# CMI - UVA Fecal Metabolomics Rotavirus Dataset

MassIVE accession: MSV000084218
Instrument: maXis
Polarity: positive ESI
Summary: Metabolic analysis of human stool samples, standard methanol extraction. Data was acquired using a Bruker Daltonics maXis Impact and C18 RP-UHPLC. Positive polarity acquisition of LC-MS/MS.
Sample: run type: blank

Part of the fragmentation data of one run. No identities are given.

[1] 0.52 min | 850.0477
808.0040 / 999
850.0497 / 151
809.0073 / 136
319.9350 / 63
675.9794 / 62
431.9420 / 52
655.9894 / 49
156.1904 / 40
245.9374 / 40

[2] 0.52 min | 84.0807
84.0445 / 999
84.0820 / 775
84.1626 / 56

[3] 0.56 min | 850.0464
807.9983 / 999
809.0022 / 170
245.9357 / 134
807.9315 / 132
451.9489 / 129
319.9362 / 112
675.9844 / 108
164.9609 / 80
225.9320 / 79
583.9658 / 77
543.9698 / 73
271.8892 / 69
441.9966 / 64
409.9490 / 63
228.9128 / 62
463.9034 / 62
227.9279 / 52
229.9254 / 52

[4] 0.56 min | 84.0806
84.0805 / 999
84.0450 / 995
83.0491 / 133

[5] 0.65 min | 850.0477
807.9969 / 999
655.9750 / 247
245.9388 / 170
809.0045 / 170
850.0499 / 163
164.9573 / 128
675.9706 / 101
328.8506 / 87
248.9174 / 86
80.9418 / 82
451.9521 / 81
543.9576 / 79
707.8128 / 79
247.9289 / 76
211.0650 / 72
185.9516 / 69
246.9421 / 69
266.9275 / 67

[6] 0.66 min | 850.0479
808.0048 / 999
809.0086 / 160
675.9852 / 117
246.9230 / 67
328.9689 / 62
694.0076 / 55
245.9388 / 54
228.9058 / 51
319.9402 / 50
239.2015 / 46
248.9167 / 45
563.9529 / 45
507.6702 / 44
431.9395 / 43
809.8609 / 43
317.9360 / 42
501.0016 / 42
322.9301 / 41

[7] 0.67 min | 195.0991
84.9599 / 999
135.0445 / 613
130.9644 / 425
166.9900 / 321
195.1018 / 193
171.0132 / 180
102.9706 / 174
93.0705 / 152
148.9828 / 152
109.1067 / 139
149.0956 / 133
134.9855 / 131
155.0683 / 125
176.9777 / 120
187.0261 / 120
109.9584 / 117
169.1365 / 114
131.9862 / 109

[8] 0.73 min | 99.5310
79.0177 / 999
97.0290 / 965
79.0559 / 500
80.9912 / 388

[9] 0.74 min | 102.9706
84.9587 / 999
88.0246 / 140
97.0320 / 118
93.9937 / 63
79.0178 / 60

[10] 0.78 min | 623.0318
623.0363 / 999
245.9382 / 663
455.9972 / 431
540.0089 / 428
393.9747 / 412
243.9454 / 359
246.9170 / 343
290.9366 / 310
228.9100 / 304
475.9953 / 291
183.9511 / 268
373.9620 / 264
558.0109 / 264
267.9409 / 255
351.9725 / 242
232.9210 / 225
186.9663 / 219
247.9366 / 219

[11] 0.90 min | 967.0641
922.0131 / 999
227.9249 / 250
790.0445 / 216
789.9792 / 190
83.0246 / 186
254.9656 / 160
425.8924 / 142
770.0436 / 142
834.8376 / 138
141.0543 / 134
453.9530 / 123
770.9816 / 123
666.6369 / 119
229.9202 / 104
256.9635 / 104
264.8096 / 104
246.9239 / 101
922.9411 / 101

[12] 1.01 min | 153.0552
153.0577 / 999
134.0606 / 417
106.9931 / 301
136.1255 / 252
125.0610 / 239
81.0313 / 219
136.0746 / 194
138.0492 / 186
95.0850 / 165
109.0119 / 157
93.0323 / 153
93.0696 / 145
113.0236 / 145
107.0786 / 128
111.0818 / 111
136.9591 / 111

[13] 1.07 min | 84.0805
84.0807 / 999
82.0610 / 415

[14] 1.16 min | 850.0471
807.9999 / 999
675.9891 / 118
248.9180 / 111
693.9946 / 72
205.9247 / 63
809.0120 / 63
243.9362 / 58
563.9674 / 57
459.9681 / 55
175.9906 / 53
335.2950 / 51
216.9537 / 49
153.0057 / 48
315.9462 / 43
267.9982 / 41
818.6448 / 41

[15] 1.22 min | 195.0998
84.9583 / 999
195.1014 / 687
130.9665 / 572
102.9702 / 528
166.9860 / 493
148.9773 / 205
149.0107 / 205
136.0746 / 140
176.9946 / 137
154.0847 / 134
135.0385 / 131
161.0073 / 131
137.0561 / 118
178.0021 / 112
101.9524 / 104
169.1310 / 104
88.9510 / 101
99.0056 / 101

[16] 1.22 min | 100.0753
100.0779 / 999
97.0291 / 106
83.0463 / 61

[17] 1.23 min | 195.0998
84.9593 / 999
195.0996 / 255
166.9921 / 238
176.9888 / 165
148.9732 / 162
135.0432 / 142
83.0835 / 118
131.9090 / 113
134.9818 / 106
109.0637 / 103
136.0444 / 98
106.9795 / 93
136.1240 / 83
130.9642 / 81
83.0464 / 79
86.0947 / 74
88.9532 / 74
91.0538 / 74

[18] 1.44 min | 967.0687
922.0117 / 999
173.1191 / 181
677.9910 / 152
921.9262 / 152
195.1045 / 149
592.9229 / 145
924.0052 / 136
229.9250 / 129
667.7870 / 123
560.9573 / 120
344.9780 / 110
748.6600 / 107
299.0644 / 103
312.7506 / 103
695.3812 / 100
359.0208 / 97
361.7439 / 97
383.8026 / 97

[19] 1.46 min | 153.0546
153.0557 / 999
125.0052 / 381
82.0353 / 237
127.0514 / 214
91.0548 / 200
78.9976 / 195
125.0578 / 186
113.9986 / 181
106.9955 / 172
93.0367 / 144
118.9210 / 125
136.0840 / 112
98.9724 / 107
94.0060 / 102
126.0596 / 98

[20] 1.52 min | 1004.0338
944.0044 / 999
943.9326 / 278
88.1171 / 198
922.0281 / 176
944.9841 / 176
351.2640 / 172
86.0572 / 143
324.8701 / 139
553.9177 / 135
317.9306 / 128
923.0697 / 124
409.1589 / 121
681.7227 / 121
789.9802 / 113
84.0850 / 110
945.9993 / 110
175.0358 / 102
751.9254 / 102

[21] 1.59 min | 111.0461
111.0470 / 999
79.0175 / 610
97.0268 / 590
100.0330 / 291
83.0462 / 257
93.0736 / 257
97.9922 / 208
99.9982 / 97

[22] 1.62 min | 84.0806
84.0790 / 999
84.0438 / 833
84.0985 / 262

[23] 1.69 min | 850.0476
808.0017 / 999
808.9990 / 148
245.9406 / 130
164.9603 / 65
212.9125 / 61
563.9737 / 54
172.0168 / 50
165.9457 / 49
227.9190 / 48
602.9215 / 48
658.8939 / 47
243.9438 / 45
250.9070 / 44
175.9888 / 40
838.9828 / 40

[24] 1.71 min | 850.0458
807.9983 / 999
809.0184 / 160
675.9820 / 121
850.0425 / 87
228.9211 / 82
246.9251 / 75
431.9398 / 67
460.9805 / 64
243.9412 / 62
253.2139 / 57
502.9769 / 52
212.9187 / 51
807.9032 / 50
543.9595 / 49
327.9810 / 48
207.9221 / 47
693.8943 / 40

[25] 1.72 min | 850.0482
808.0063 / 999
808.9999 / 235
850.0385 / 153
227.9249 / 131
248.9165 / 89
245.9372 / 84
563.9747 / 71
207.9199 / 57
471.9623 / 56
185.9578 / 53
244.9353 / 51
164.9614 / 49
747.5855 / 46
250.9036 / 43
640.3929 / 42
807.9253 / 40

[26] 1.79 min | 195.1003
84.9594 / 999
166.9874 / 729
195.1022 / 637
130.9655 / 591
153.0009 / 353
159.0979 / 229
177.0620 / 202
177.0908 / 192
154.9786 / 188
148.9760 / 179
83.0491 / 174
123.0778 / 174
142.9645 / 170
113.0642 / 160
138.0636 / 160
150.0155 / 160
107.0516 / 156
135.1181 / 147

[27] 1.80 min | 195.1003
195.0979 / 999
166.9890 / 818
84.9596 / 726
130.9646 / 623
148.9789 / 545
135.0441 / 493
135.1183 / 329
185.0014 / 290
178.9937 / 225
113.0562 / 212
108.0516 / 208
152.9971 / 203
165.0392 / 182
99.0426 / 164
151.0947 / 164
165.0098 / 164
179.1108 / 160
125.0031 / 156

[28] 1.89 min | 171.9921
84.9599 / 999
125.9835 / 295
109.0986 / 215
143.9976 / 215
85.9650 / 140
130.1608 / 140
115.1163 / 124
158.9420 / 115
91.0526 / 113
143.0909 / 107
130.9705 / 99
166.9885 / 99
162.0124 / 94
138.0235 / 86
149.9428 / 86
102.9703 / 83
84.0423 / 81
109.0674 / 81

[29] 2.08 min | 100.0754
100.0760 / 999
83.0495 / 63

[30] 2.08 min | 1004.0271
943.9958 / 999
80.9515 / 125
84.0785 / 118
213.0911 / 106
781.9089 / 92
83.0542 / 90
86.0962 / 83
735.9089 / 83
943.8989 / 81
328.9783 / 74
229.9149 / 69
720.9897 / 62
665.7397 / 58
119.1238 / 55
247.9286 / 55
944.9073 / 55
944.9868 / 55
952.4813 / 55

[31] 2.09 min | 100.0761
100.0755 / 999
79.0204 / 118

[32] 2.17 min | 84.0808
84.0439 / 999
84.0818 / 900
83.0513 / 160

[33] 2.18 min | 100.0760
100.0763 / 999
83.0471 / 52

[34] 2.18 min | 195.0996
84.9591 / 999
195.0978 / 449
130.9680 / 306
148.9783 / 175
135.0449 / 145
85.0668 / 107
177.0546 / 99
177.1661 / 90
85.9624 / 87
116.9671 / 87
159.9762 / 82
130.9935 / 80
137.1297 / 78
170.9740 / 78
95.0520 / 73
165.0049 / 73
166.9890 / 73
151.9285 / 63

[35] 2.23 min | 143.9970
84.9590 / 999
127.1150 / 150
99.0816 / 118
102.9711 / 92
143.9976 / 84
127.0347 / 80
109.0258 / 77
85.0645 / 63
83.0211 / 62
103.0720 / 59
83.0483 / 58
83.0842 / 54
117.1061 / 52
102.0908 / 51
113.9976 / 51
85.0279 / 49
79.0544 / 48
109.1065 / 48

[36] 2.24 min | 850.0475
808.0031 / 999
808.9973 / 139
850.0477 / 112
810.0135 / 104
317.9426 / 100
232.9252 / 79
167.9375 / 72
155.9779 / 63
227.9240 / 58
263.1342 / 57
676.9703 / 55
731.0081 / 55
344.9346 / 53
245.9389 / 52
543.9551 / 48
246.9234 / 47
560.0869 / 46
210.9393 / 44

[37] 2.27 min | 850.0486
808.0008 / 999
808.9973 / 259
850.0536 / 114
675.9774 / 92
227.9294 / 89
228.9112 / 84
299.9259 / 63
245.9333 / 58
523.9495 / 58
247.9278 / 56
315.9378 / 55
175.9871 / 55
694.9943 / 54
676.9788 / 50
249.9017 / 47
441.9926 / 43
329.9783 / 41

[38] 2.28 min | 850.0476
807.9995 / 999
808.9982 / 266
245.9375 / 155
850.0421 / 136
675.9773 / 135
227.9255 / 130
228.9099 / 98
246.9188 / 95
212.9129 / 87
248.9241 / 80
359.9465 / 78
523.9532 / 68
807.9242 / 67
155.9843 / 62
267.0182 / 61
431.9662 / 56
563.9752 / 55
471.9576 / 54

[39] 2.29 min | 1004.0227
943.9922 / 999
945.9951 / 164
364.9919 / 142
944.9944 / 142
232.8570 / 130
922.0352 / 112
875.0466 / 109
398.8123 / 106
490.9648 / 103
313.8362 / 100
749.9024 / 100
670.7970 / 97
86.0957 / 94
734.4697 / 91
921.9434 / 91
720.7939 / 88
943.8769 / 88
797.6510 / 85

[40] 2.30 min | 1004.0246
943.9846 / 999
86.0948 / 295
944.9952 / 256
922.0118 / 220
234.9196 / 177
321.9276 / 161
84.0808 / 153
207.1283 / 142
417.9470 / 142
80.9455 / 138
485.0337 / 130
791.3112 / 122
467.7879 / 118
780.7124 / 118
677.9819 / 106
724.6443 / 106
627.8998 / 98
856.9213 / 98

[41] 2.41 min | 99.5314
88.0226 / 999
97.0303 / 624
79.0169 / 614
89.0295 / 278
84.9618 / 156
80.9897 / 132
89.0903 / 63

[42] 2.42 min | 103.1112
84.9607 / 999
97.0279 / 731
88.0220 / 676
79.0166 / 518
85.0631 / 493
85.0322 / 323
84.0803 / 286
86.0950 / 250
98.0266 / 67

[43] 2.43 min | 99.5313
88.0226 / 999
79.0181 / 981
97.0276 / 836
78.9705 / 138
82.0673 / 131
80.9913 / 98
85.9135 / 76
88.0914 / 58

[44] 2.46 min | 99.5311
97.0282 / 999
88.0221 / 911
79.0165 / 267
83.0477 / 259

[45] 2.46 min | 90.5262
88.0234 / 999
88.5247 / 171
76.5152 / 128
85.5195 / 115
79.5196 / 112

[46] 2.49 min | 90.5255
88.0231 / 999
76.5163 / 94
85.5214 / 92
85.0252 / 59

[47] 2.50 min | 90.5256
88.0238 / 999
79.0179 / 733
76.5155 / 380
85.5208 / 99
80.6144 / 87

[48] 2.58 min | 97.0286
97.0295 / 999
87.0029 / 109

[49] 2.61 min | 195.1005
195.1020 / 999
135.0444 / 603
107.0492 / 248
113.0737 / 227
121.0618 / 198
161.0136 / 194
170.9733 / 194
134.1026 / 173
161.0813 / 153
95.0848 / 145
97.0614 / 145
153.9834 / 145
171.0106 / 140
179.0972 / 140
80.9441 / 136
179.1213 / 132
116.9667 / 124
132.9571 / 120

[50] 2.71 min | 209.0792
209.0831 / 999
98.0590 / 210
169.0199 / 193
155.0260 / 164
121.0100 / 151
191.9930 / 151
140.0678 / 147
193.0044 / 143
121.0672 / 139
123.0232 / 139
191.0673 / 139
84.9640 / 134
139.0341 / 118
143.0250 / 113

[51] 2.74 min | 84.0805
84.0807 / 999
84.0441 / 469
83.4583 / 48

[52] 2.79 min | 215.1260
215.1273 / 999
139.0743 / 102
197.1194 / 102
197.0147 / 78
145.0522 / 65
95.0862 / 62
189.0405 / 57
83.9771 / 55
167.9583 / 55
199.0985 / 55
125.0596 / 54
141.0844 / 54
166.0713 / 54
157.0557 / 52
174.9773 / 52
138.0968 / 49
85.0997 / 48
131.0057 / 47

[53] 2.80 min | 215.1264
215.1262 / 999
199.0928 / 102
179.1043 / 84
139.0754 / 80
123.0780 / 78
169.0896 / 65
137.0977 / 63
97.0656 / 62
155.0727 / 56
199.0443 / 53
155.1072 / 52
169.1336 / 50
203.0178 / 48
167.0315 / 47
170.0061 / 46
197.0072 / 45
153.0867 / 44
95.0867 / 43

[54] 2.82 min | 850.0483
807.9995 / 999
431.9533 / 147
246.9211 / 112
465.1068 / 109
319.9408 / 105
245.9332 / 96
607.9876 / 96
243.9454 / 92
227.9279 / 90
675.9676 / 87
809.0112 / 87
152.9844 / 82
655.9763 / 81
451.9447 / 79
559.3032 / 79
768.1050 / 78
215.0538 / 71
808.9885 / 71

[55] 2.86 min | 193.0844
193.0822 / 999
135.0435 / 246
175.1137 / 147
128.9876 / 139
105.0666 / 105
182.0728 / 96
99.0006 / 81
146.9955 / 79
128.0543 / 77
147.9885 / 73
79.0175 / 68
148.0766 / 66
161.0412 / 66
165.0068 / 66
175.1370 / 56
137.0615 / 53
152.0286 / 49
84.9585 / 47

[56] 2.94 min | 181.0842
159.9726 / 999
141.9581 / 517
153.1400 / 508
123.0803 / 474
77.0042 / 448
111.0467 / 448
148.0315 / 448
152.9629 / 448
163.1168 / 439
95.9722 / 396
159.0671 / 388
151.0228 / 370
109.1056 / 362
165.1161 / 362
119.0878 / 353
102.0906 / 345
134.0964 / 336
138.9283 / 336

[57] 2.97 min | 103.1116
88.0235 / 999
97.0286 / 786
88.0564 / 171
89.0282 / 155
82.9951 / 120
79.0746 / 87
84.0768 / 61

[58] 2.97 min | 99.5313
88.0234 / 999
97.0283 / 606
85.0224 / 146
79.0209 / 112
87.0036 / 101
80.9882 / 62
82.0651 / 50

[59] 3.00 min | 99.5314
88.0229 / 999
97.0273 / 832
96.0099 / 647
79.0168 / 482
80.0209 / 77

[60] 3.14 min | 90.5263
88.0216 / 999
79.0178 / 207

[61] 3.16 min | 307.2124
171.0137 / 999
307.2137 / 735
137.0098 / 648
153.0023 / 493
239.1135 / 493
121.0134 / 305
223.1204 / 292
173.0095 / 257
305.2062 / 141
255.0956 / 127
123.0398 / 122
155.0135 / 122
237.0986 / 109
283.0693 / 106
224.1156 / 104
247.0688 / 102
240.1025 / 97
241.1155 / 97

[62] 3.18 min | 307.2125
223.1198 / 999
171.0150 / 715
137.0098 / 628
239.1135 / 616
153.0030 / 561
118.9980 / 429
121.0140 / 269
224.1181 / 245
104.9811 / 220
155.0227 / 217
109.0664 / 175
241.1127 / 172
279.0956 / 166
200.1003 / 151
226.1319 / 139
170.9562 / 133
271.1723 / 133
172.0011 / 130

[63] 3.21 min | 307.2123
171.0138 / 999
307.2116 / 781
239.1164 / 734
223.1176 / 682
137.0081 / 652
153.0043 / 487
121.0143 / 292
224.1208 / 255
155.0019 / 206
240.1203 / 166
179.1037 / 156
139.0284 / 138
172.0119 / 117
265.1820 / 115
289.2030 / 115
139.0066 / 113
164.0661 / 109
205.1070 / 109

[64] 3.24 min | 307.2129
171.0144 / 999
307.2155 / 779
153.0042 / 766
137.0074 / 643
223.1214 / 586
121.0123 / 543
239.1159 / 496
155.0213 / 361
240.1163 / 308
289.2069 / 170
291.2009 / 153
173.0106 / 132
225.1243 / 131
164.0585 / 117
200.1043 / 93
172.0208 / 91
255.0403 / 91
265.1482 / 87

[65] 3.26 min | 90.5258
88.0224 / 999
79.0170 / 430
87.0050 / 143

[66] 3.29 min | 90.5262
88.0232 / 999
79.0187 / 302
88.0481 / 63

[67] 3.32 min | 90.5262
88.0236 / 999
79.0175 / 223
85.5239 / 82
82.7156 / 65

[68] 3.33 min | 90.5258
88.0225 / 999
79.0181 / 351
80.9928 / 168
81.0176 / 113

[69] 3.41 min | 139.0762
139.0779 / 999
79.0205 / 272
98.0668 / 151
125.0690 / 119
128.0531 / 95
84.9611 / 92
111.0582 / 92
80.0200 / 82
109.1028 / 79
121.0973 / 79
109.0745 / 77
120.0434 / 77
81.0180 / 63
116.0025 / 53

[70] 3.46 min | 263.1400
200.1004 / 999
116.0045 / 326
209.1041 / 210
191.0981 / 144
214.2180 / 131
167.0549 / 122
255.1006 / 112
205.1234 / 100
237.0860 / 100
201.1893 / 92
258.0888 / 92
175.0600 / 90
227.0627 / 90
210.1150 / 88
209.0162 / 87
253.8364 / 87
132.9606 / 81
176.9847 / 80

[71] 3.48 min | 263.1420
209.1072 / 999
200.1040 / 858
167.0596 / 500
214.2139 / 459
201.1038 / 394
243.0497 / 376
263.1411 / 370
116.0047 / 335
124.9914 / 335
122.0791 / 270
201.1837 / 259
88.0755 / 247
127.0606 / 235
132.9664 / 235
255.0895 / 229
157.1403 / 217
166.0820 / 212
199.9924 / 212

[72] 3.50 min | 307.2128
307.2116 / 999
223.1217 / 978
171.0137 / 719
239.1150 / 706
137.0083 / 602
153.0041 / 390
240.1141 / 239
121.0133 / 215
155.0186 / 187
224.1197 / 124
172.0146 / 106
241.1155 / 94
205.1091 / 92
122.0129 / 66
273.1841 / 62
123.0081 / 58
75.0255 / 55
84.9607 / 52

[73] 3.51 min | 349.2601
307.2168 / 999
137.0079 / 452
347.1833 / 289
171.0126 / 278
153.0048 / 271
239.1129 / 228
308.2134 / 228
127.1097 / 182
138.0106 / 180
155.0230 / 135
224.1220 / 126
242.0987 / 122
309.2167 / 113
189.0267 / 111
122.0138 / 109
121.0156 / 106
178.1049 / 106
323.1179 / 106

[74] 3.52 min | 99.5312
88.0237 / 999
97.0284 / 432
96.0095 / 211
79.0180 / 164
97.0082 / 88
81.0749 / 41
87.9958 / 41
